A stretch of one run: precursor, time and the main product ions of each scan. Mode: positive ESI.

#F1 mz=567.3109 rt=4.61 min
m/z: 133.104 intensity: 8, m/z: 137.054 intensity: 6, m/z: 139.122 intensity: 6, m/z: 167.068 intensity: 14, m/z: 193.125 intensity: 7, m/z: 213.118 intensity: 7, m/z: 227.059 intensity: 6, m/z: 231.096 intensity: 6, m/z: 233.118 intensity: 10, m/z: 251.126 intensity: 15, m/z: 294.136 intensity: 10, m/z: 333.194 intensity: 7, m/z: 349.194 intensity: 8, m/z: 351.174 intensity: 10, m/z: 449.279 intensity: 11, m/z: 547.367 intensity: 7, m/z: 564.358 intensity: 21, m/z: 565.371 intensity: 100

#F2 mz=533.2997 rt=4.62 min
m/z: 119.083 intensity: 11, m/z: 125.096 intensity: 15, m/z: 151.074 intensity: 12, m/z: 184.072 intensity: 18, m/z: 191.103 intensity: 16, m/z: 261.110 intensity: 18, m/z: 308.190 intensity: 12, m/z: 309.169 intensity: 16, m/z: 319.152 intensity: 18, m/z: 335.189 intensity: 22, m/z: 339.128 intensity: 13, m/z: 377.200 intensity: 14, m/z: 417.220 intensity: 11, m/z: 419.240 intensity: 20, m/z: 461.250 intensity: 14, m/z: 517.309 intensity: 12, m/z: 531.287 intensity: 39, m/z: 533.305 intensity: 100

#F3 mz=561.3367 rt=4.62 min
m/z: 93.068 intensity: 16, m/z: 133.100 intensity: 18, m/z: 157.100 intensity: 18, m/z: 161.092 intensity: 15, m/z: 165.054 intensity: 15, m/z: 165.091 intensity: 15, m/z: 191.106 intensity: 19, m/z: 321.204 intensity: 16, m/z: 345.209 intensity: 15, m/z: 403.252 intensity: 15, m/z: 419.234 intensity: 40, m/z: 445.256 intensity: 19, m/z: 447.269 intensity: 14, m/z: 449.283 intensity: 14, m/z: 547.312 intensity: 15, m/z: 547.349 intensity: 22, m/z: 559.321 intensity: 66, m/z: 561.336 intensity: 100

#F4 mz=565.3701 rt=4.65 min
m/z: 119.089 intensity: 9, m/z: 173.099 intensity: 6, m/z: 177.054 intensity: 8, m/z: 219.104 intensity: 8, m/z: 223.140 intensity: 8, m/z: 251.123 intensity: 17, m/z: 281.178 intensity: 6, m/z: 293.136 intensity: 8, m/z: 335.180 intensity: 8, m/z: 363.209 intensity: 12, m/z: 379.209 intensity: 7, m/z: 449.286 intensity: 7, m/z: 465.270 intensity: 9, m/z: 547.358 intensity: 11, m/z: 548.369 intensity: 6, m/z: 562.341 intensity: 11, m/z: 563.357 intensity: 100, m/z: 565.371 intensity: 96

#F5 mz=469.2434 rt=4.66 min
m/z: 95.084 intensity: 18, m/z: 105.068 intensity: 28, m/z: 107.083 intensity: 20, m/z: 109.100 intensity: 17, m/z: 120.085 intensity: 18, m/z: 121.068 intensity: 17, m/z: 129.076 intensity: 25, m/z: 135.112 intensity: 19, m/z: 149.095 intensity: 24, m/z: 161.096 intensity: 18, m/z: 163.112 intensity: 19, m/z: 171.112 intensity: 19, m/z: 197.135 intensity: 19, m/z: 209.120 intensity: 22, m/z: 265.182 intensity: 24, m/z: 466.269 intensity: 17, m/z: 467.278 intensity: 17, m/z: 469.242 intensity: 100

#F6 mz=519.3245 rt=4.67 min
m/z: 107.087 intensity: 6, m/z: 149.099 intensity: 6, m/z: 151.077 intensity: 6, m/z: 184.071 intensity: 8, m/z: 189.095 intensity: 6, m/z: 249.150 intensity: 6, m/z: 251.124 intensity: 6, m/z: 261.110 intensity: 7, m/z: 317.170 intensity: 7, m/z: 333.172 intensity: 7, m/z: 335.188 intensity: 8, m/z: 403.224 intensity: 6, m/z: 419.233 intensity: 6, m/z: 501.320 intensity: 6, m/z: 503.288 intensity: 6, m/z: 517.281 intensity: 21, m/z: 517.313 intensity: 28, m/z: 519.326 intensity: 100

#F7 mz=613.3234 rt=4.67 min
m/z: 93.068 intensity: 47, m/z: 121.103 intensity: 46, m/z: 123.078 intensity: 65, m/z: 125.094 intensity: 99, m/z: 147.081 intensity: 40, m/z: 181.079 intensity: 44, m/z: 181.122 intensity: 39, m/z: 201.124 intensity: 43, m/z: 243.125 intensity: 54, m/z: 245.140 intensity: 51, m/z: 265.129 intensity: 52, m/z: 307.181 intensity: 42, m/z: 323.131 intensity: 41, m/z: 367.223 intensity: 51, m/z: 437.210 intensity: 60, m/z: 593.331 intensity: 39, m/z: 611.303 intensity: 100, m/z: 611.381 intensity: 60

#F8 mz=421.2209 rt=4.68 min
m/z: 117.067 intensity: 8, m/z: 119.091 intensity: 12, m/z: 124.051 intensity: 8, m/z: 128.056 intensity: 13, m/z: 135.075 intensity: 15, m/z: 147.119 intensity: 11, m/z: 150.054 intensity: 8, m/z: 171.123 intensity: 10, m/z: 211.089 intensity: 9, m/z: 233.115 intensity: 27, m/z: 251.294 intensity: 9, m/z: 257.134 intensity: 9, m/z: 361.233 intensity: 17, m/z: 362.239 intensity: 11, m/z: 401.284 intensity: 9, m/z: 418.218 intensity: 11, m/z: 419.242 intensity: 100, m/z: 421.225 intensity: 24

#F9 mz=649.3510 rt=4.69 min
m/z: 123.041 intensity: 28, m/z: 151.073 intensity: 33, m/z: 169.084 intensity: 30, m/z: 171.101 intensity: 59, m/z: 173.098 intensity: 32, m/z: 227.125 intensity: 100, m/z: 263.176 intensity: 29, m/z: 264.128 intensity: 28, m/z: 265.180 intensity: 29, m/z: 333.164 intensity: 45, m/z: 347.175 intensity: 28, m/z: 351.183 intensity: 29, m/z: 377.231 intensity: 40, m/z: 389.195 intensity: 29, m/z: 401.220 intensity: 31, m/z: 435.237 intensity: 39, m/z: 646.338 intensity: 34, m/z: 647.359 intensity: 61

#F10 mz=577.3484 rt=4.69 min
m/z: 109.064 intensity: 17, m/z: 121.062 intensity: 25, m/z: 171.098 intensity: 24, m/z: 177.092 intensity: 22, m/z: 291.153 intensity: 21, m/z: 293.175 intensity: 18, m/z: 335.183 intensity: 18, m/z: 347.180 intensity: 19, m/z: 363.214 intensity: 39, m/z: 377.197 intensity: 18, m/z: 379.203 intensity: 18, m/z: 437.253 intensity: 19, m/z: 461.242 intensity: 20, m/z: 463.269 intensity: 53, m/z: 517.302 intensity: 22, m/z: 561.323 intensity: 20, m/z: 574.315 intensity: 19, m/z: 575.312 intensity: 100

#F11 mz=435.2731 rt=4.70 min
m/z: 91.057 intensity: 3, m/z: 111.860 intensity: 2, m/z: 121.065 intensity: 3, m/z: 130.075 intensity: 2, m/z: 137.094 intensity: 4, m/z: 147.043 intensity: 3, m/z: 201.092 intensity: 2, m/z: 207.137 intensity: 3, m/z: 277.185 intensity: 2, m/z: 317.175 intensity: 2, m/z: 335.179 intensity: 7, m/z: 336.182 intensity: 3, m/z: 360.653 intensity: 2, m/z: 389.229 intensity: 3, m/z: 417.255 intensity: 4, m/z: 418.273 intensity: 4, m/z: 433.254 intensity: 15, m/z: 435.271 intensity: 100

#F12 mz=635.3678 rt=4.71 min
m/z: 105.071 intensity: 24, m/z: 123.044 intensity: 19, m/z: 125.097 intensity: 23, m/z: 145.099 intensity: 19, m/z: 149.099 intensity: 21, m/z: 167.108 intensity: 28, m/z: 189.123 intensity: 19, m/z: 191.106 intensity: 23, m/z: 233.116 intensity: 21, m/z: 249.102 intensity: 27, m/z: 255.116 intensity: 19, m/z: 335.228 intensity: 26, m/z: 347.169 intensity: 19, m/z: 417.262 intensity: 20, m/z: 419.236 intensity: 31, m/z: 475.254 intensity: 31, m/z: 519.286 intensity: 22, m/z: 633.358 intensity: 100

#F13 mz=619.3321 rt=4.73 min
m/z: 105.072 intensity: 28, m/z: 119.084 intensity: 28, m/z: 123.079 intensity: 22, m/z: 125.095 intensity: 29, m/z: 151.074 intensity: 34, m/z: 171.104 intensity: 58, m/z: 205.119 intensity: 22, m/z: 213.107 intensity: 26, m/z: 227.127 intensity: 100, m/z: 335.190 intensity: 31, m/z: 335.215 intensity: 34, m/z: 337.200 intensity: 22, m/z: 397.218 intensity: 28, m/z: 415.236 intensity: 31, m/z: 562.337 intensity: 22, m/z: 601.301 intensity: 27, m/z: 603.392 intensity: 25, m/z: 617.361 intensity: 81

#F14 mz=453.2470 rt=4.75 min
m/z: 93.068 intensity: 22, m/z: 107.086 intensity: 19, m/z: 125.103 intensity: 22, m/z: 133.098 intensity: 18, m/z: 135.082 intensity: 30, m/z: 159.113 intensity: 20, m/z: 165.086 intensity: 26, m/z: 185.062 intensity: 19, m/z: 191.145 intensity: 18, m/z: 209.115 intensity: 28, m/z: 221.152 intensity: 22, m/z: 265.140 intensity: 22, m/z: 267.121 intensity: 24, m/z: 267.144 intensity: 23, m/z: 352.219 intensity: 21, m/z: 451.215 intensity: 26, m/z: 451.263 intensity: 100, m/z: 453.249 intensity: 95

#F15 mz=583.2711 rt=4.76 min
m/z: 143.088 intensity: 23, m/z: 147.111 intensity: 21, m/z: 163.113 intensity: 23, m/z: 169.043 intensity: 21, m/z: 181.107 intensity: 21, m/z: 211.097 intensity: 27, m/z: 227.126 intensity: 22, m/z: 335.218 intensity: 30, m/z: 363.224 intensity: 23, m/z: 365.191 intensity: 21, m/z: 395.174 intensity: 21, m/z: 409.181 intensity: 42, m/z: 423.196 intensity: 41, m/z: 463.263 intensity: 20, m/z: 506.319 intensity: 21, m/z: 580.340 intensity: 39, m/z: 581.345 intensity: 57, m/z: 583.274 intensity: 100

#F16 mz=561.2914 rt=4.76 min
m/z: 125.094 intensity: 27, m/z: 171.101 intensity: 33, m/z: 209.116 intensity: 20, m/z: 213.110 intensity: 34, m/z: 225.150 intensity: 17, m/z: 227.128 intensity: 100, m/z: 335.226 intensity: 22, m/z: 337.202 intensity: 17, m/z: 359.220 intensity: 18, m/z: 363.211 intensity: 18, m/z: 373.186 intensity: 37, m/z: 391.252 intensity: 19, m/z: 447.274 intensity: 23, m/z: 448.272 intensity: 18, m/z: 503.302 intensity: 19, m/z: 505.316 intensity: 17, m/z: 546.364 intensity: 21, m/z: 559.322 intensity: 53

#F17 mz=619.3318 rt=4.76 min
m/z: 97.099 intensity: 25, m/z: 105.072 intensity: 26, m/z: 121.103 intensity: 35, m/z: 125.098 intensity: 27, m/z: 139.075 intensity: 28, m/z: 149.097 intensity: 41, m/z: 167.069 intensity: 39, m/z: 171.102 intensity: 49, m/z: 179.101 intensity: 26, m/z: 227.129 intensity: 100, m/z: 245.138 intensity: 44, m/z: 251.008 intensity: 25, m/z: 335.186 intensity: 27, m/z: 335.220 intensity: 31, m/z: 397.221 intensity: 39, m/z: 415.231 intensity: 45, m/z: 475.290 intensity: 25, m/z: 617.363 intensity: 100

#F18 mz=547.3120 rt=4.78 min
m/z: 171.103 intensity: 36, m/z: 175.111 intensity: 46, m/z: 191.099 intensity: 34, m/z: 213.111 intensity: 66, m/z: 227.127 intensity: 89, m/z: 231.120 intensity: 43, m/z: 233.119 intensity: 35, m/z: 293.172 intensity: 44, m/z: 333.172 intensity: 39, m/z: 335.183 intensity: 72, m/z: 359.213 intensity: 54, m/z: 365.234 intensity: 35, m/z: 369.218 intensity: 36, m/z: 529.293 intensity: 38, m/z: 530.299 intensity: 43, m/z: 545.277 intensity: 70, m/z: 545.337 intensity: 100, m/z: 545.343 intensity: 100

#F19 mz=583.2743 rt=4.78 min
m/z: 107.082 intensity: 26, m/z: 119.083 intensity: 19, m/z: 125.098 intensity: 20, m/z: 133.100 intensity: 20, m/z: 184.072 intensity: 22, m/z: 191.106 intensity: 20, m/z: 209.077 intensity: 25, m/z: 227.129 intensity: 22, m/z: 267.123 intensity: 22, m/z: 345.179 intensity: 19, m/z: 365.216 intensity: 21, m/z: 395.166 intensity: 28, m/z: 437.211 intensity: 30, m/z: 563.304 intensity: 24, m/z: 580.345 intensity: 42, m/z: 581.341 intensity: 70, m/z: 581.357 intensity: 53, m/z: 583.279 intensity: 100

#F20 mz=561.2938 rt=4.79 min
m/z: 97.103 intensity: 27, m/z: 125.059 intensity: 31, m/z: 125.099 intensity: 45, m/z: 153.088 intensity: 35, m/z: 159.114 intensity: 34, m/z: 171.098 intensity: 44, m/z: 227.127 intensity: 67, m/z: 263.155 intensity: 31, m/z: 277.173 intensity: 28, m/z: 305.137 intensity: 32, m/z: 335.179 intensity: 27, m/z: 363.226 intensity: 40, m/z: 397.221 intensity: 34, m/z: 405.226 intensity: 28, m/z: 447.274 intensity: 48, m/z: 461.296 intensity: 32, m/z: 463.263 intensity: 41, m/z: 559.320 intensity: 100

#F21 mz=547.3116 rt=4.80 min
m/z: 107.089 intensity: 48, m/z: 111.078 intensity: 76, m/z: 125.061 intensity: 47, m/z: 139.080 intensity: 48, m/z: 157.086 intensity: 56, m/z: 171.104 intensity: 51, m/z: 199.098 intensity: 51, m/z: 213.114 intensity: 62, m/z: 227.128 intensity: 100, m/z: 245.138 intensity: 59, m/z: 277.168 intensity: 51, m/z: 333.172 intensity: 70, m/z: 359.202 intensity: 47, m/z: 369.220 intensity: 49, m/z: 403.214 intensity: 47, m/z: 529.337 intensity: 71, m/z: 544.336 intensity: 46, m/z: 545.344 intensity: 98

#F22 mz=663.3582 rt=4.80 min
m/z: 107.088 intensity: 56, m/z: 123.082 intensity: 39, m/z: 125.094 intensity: 100, m/z: 137.057 intensity: 36, m/z: 171.103 intensity: 86, m/z: 195.097 intensity: 39, m/z: 223.127 intensity: 48, m/z: 227.128 intensity: 66, m/z: 245.138 intensity: 57, m/z: 323.178 intensity: 61, m/z: 335.191 intensity: 38, m/z: 336.225 intensity: 34, m/z: 365.192 intensity: 33, m/z: 415.230 intensity: 34, m/z: 421.239 intensity: 37, m/z: 439.252 intensity: 48, m/z: 645.351 intensity: 35, m/z: 661.387 intensity: 74

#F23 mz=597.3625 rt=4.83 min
m/z: 137.096 intensity: 13, m/z: 153.093 intensity: 15, m/z: 155.083 intensity: 16, m/z: 161.100 intensity: 14, m/z: 193.126 intensity: 19, m/z: 211.093 intensity: 13, m/z: 227.129 intensity: 24, m/z: 237.104 intensity: 16, m/z: 311.185 intensity: 19, m/z: 351.215 intensity: 18, m/z: 365.199 intensity: 19, m/z: 379.208 intensity: 18, m/z: 396.215 intensity: 14, m/z: 401.225 intensity: 13, m/z: 409.179 intensity: 24, m/z: 423.196 intensity: 16, m/z: 595.339 intensity: 39, m/z: 597.358 intensity: 100

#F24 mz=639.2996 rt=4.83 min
m/z: 109.064 intensity: 24, m/z: 109.099 intensity: 27, m/z: 111.081 intensity: 23, m/z: 139.035 intensity: 20, m/z: 171.103 intensity: 21, m/z: 187.069 intensity: 20, m/z: 187.110 intensity: 22, m/z: 211.092 intensity: 40, m/z: 227.132 intensity: 35, m/z: 256.143 intensity: 20, m/z: 309.173 intensity: 22, m/z: 407.209 intensity: 27, m/z: 437.219 intensity: 22, m/z: 453.209 intensity: 36, m/z: 637.285 intensity: 22, m/z: 637.330 intensity: 38, m/z: 637.391 intensity: 53, m/z: 639.305 intensity: 100

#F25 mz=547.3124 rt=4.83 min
m/z: 95.083 intensity: 36, m/z: 125.099 intensity: 47, m/z: 135.082 intensity: 31, m/z: 145.098 intensity: 31, m/z: 173.097 intensity: 31, m/z: 193.124 intensity: 30, m/z: 209.122 intensity: 40, m/z: 227.129 intensity: 59, m/z: 249.152 intensity: 44, m/z: 295.192 intensity: 33, m/z: 305.091 intensity: 32, m/z: 333.171 intensity: 39, m/z: 341.218 intensity: 37, m/z: 375.167 intensity: 37, m/z: 415.250 intensity: 32, m/z: 445.281 intensity: 33, m/z: 545.334 intensity: 100, m/z: 547.310 intensity: 81

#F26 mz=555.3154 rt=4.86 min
m/z: 105.069 intensity: 51, m/z: 107.085 intensity: 58, m/z: 109.063 intensity: 47, m/z: 137.098 intensity: 50, m/z: 145.065 intensity: 46, m/z: 165.126 intensity: 59, m/z: 171.100 intensity: 100, m/z: 187.146 intensity: 50, m/z: 213.109 intensity: 44, m/z: 213.129 intensity: 67, m/z: 245.138 intensity: 49, m/z: 265.171 intensity: 43, m/z: 351.256 intensity: 43, m/z: 367.209 intensity: 43, m/z: 369.202 intensity: 43, m/z: 369.248 intensity: 43, m/z: 541.312 intensity: 59, m/z: 553.296 intensity: 60

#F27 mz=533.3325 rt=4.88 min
m/z: 149.093 intensity: 24, m/z: 155.105 intensity: 23, m/z: 157.098 intensity: 24, m/z: 175.078 intensity: 28, m/z: 183.119 intensity: 23, m/z: 184.071 intensity: 27, m/z: 191.107 intensity: 31, m/z: 193.124 intensity: 24, m/z: 333.162 intensity: 26, m/z: 333.208 intensity: 39, m/z: 335.181 intensity: 28, m/z: 377.203 intensity: 24, m/z: 417.220 intensity: 30, m/z: 475.256 intensity: 42, m/z: 475.314 intensity: 24, m/z: 516.298 intensity: 24, m/z: 517.315 intensity: 54, m/z: 531.294 intensity: 100

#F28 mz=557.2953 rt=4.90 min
m/z: 97.105 intensity: 50, m/z: 119.082 intensity: 76, m/z: 123.119 intensity: 45, m/z: 149.094 intensity: 63, m/z: 157.086 intensity: 78, m/z: 171.103 intensity: 100, m/z: 191.100 intensity: 49, m/z: 213.108 intensity: 65, m/z: 227.129 intensity: 86, m/z: 231.127 intensity: 70, m/z: 245.139 intensity: 80, m/z: 319.182 intensity: 44, m/z: 333.168 intensity: 71, m/z: 373.233 intensity: 47, m/z: 401.227 intensity: 49, m/z: 513.296 intensity: 46, m/z: 525.299 intensity: 56, m/z: 557.300 intensity: 69

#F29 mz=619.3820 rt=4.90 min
m/z: 177.054 intensity: 17, m/z: 227.125 intensity: 32, m/z: 235.094 intensity: 17, m/z: 239.135 intensity: 16, m/z: 249.140 intensity: 17, m/z: 259.168 intensity: 20, m/z: 305.140 intensity: 27, m/z: 307.186 intensity: 21, m/z: 309.205 intensity: 18, m/z: 335.220 intensity: 46, m/z: 336.216 intensity: 35, m/z: 351.215 intensity: 17, m/z: 435.230 intensity: 19, m/z: 503.287 intensity: 17, m/z: 559.325 intensity: 20, m/z: 603.391 intensity: 17, m/z: 617.366 intensity: 54, m/z: 619.377 intensity: 100

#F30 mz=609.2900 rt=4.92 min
m/z: 125.094 intensity: 16, m/z: 209.081 intensity: 19, m/z: 243.134 intensity: 11, m/z: 277.140 intensity: 13, m/z: 281.056 intensity: 12, m/z: 333.199 intensity: 12, m/z: 335.108 intensity: 11, m/z: 365.191 intensity: 12, m/z: 389.234 intensity: 11, m/z: 421.182 intensity: 14, m/z: 423.204 intensity: 12, m/z: 425.221 intensity: 11, m/z: 435.198 intensity: 13, m/z: 606.346 intensity: 12, m/z: 606.403 intensity: 30, m/z: 607.336 intensity: 34, m/z: 607.369 intensity: 27, m/z: 609.289 intensity: 100

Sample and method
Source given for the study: Homo sapiens
Acquired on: maXis
Study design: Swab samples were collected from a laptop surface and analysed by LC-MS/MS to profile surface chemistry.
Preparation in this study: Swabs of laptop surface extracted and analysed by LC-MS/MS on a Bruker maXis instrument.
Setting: laptop surface
Material: laptop surface swab
Reinjection: yes
Title: laptop v3
Repository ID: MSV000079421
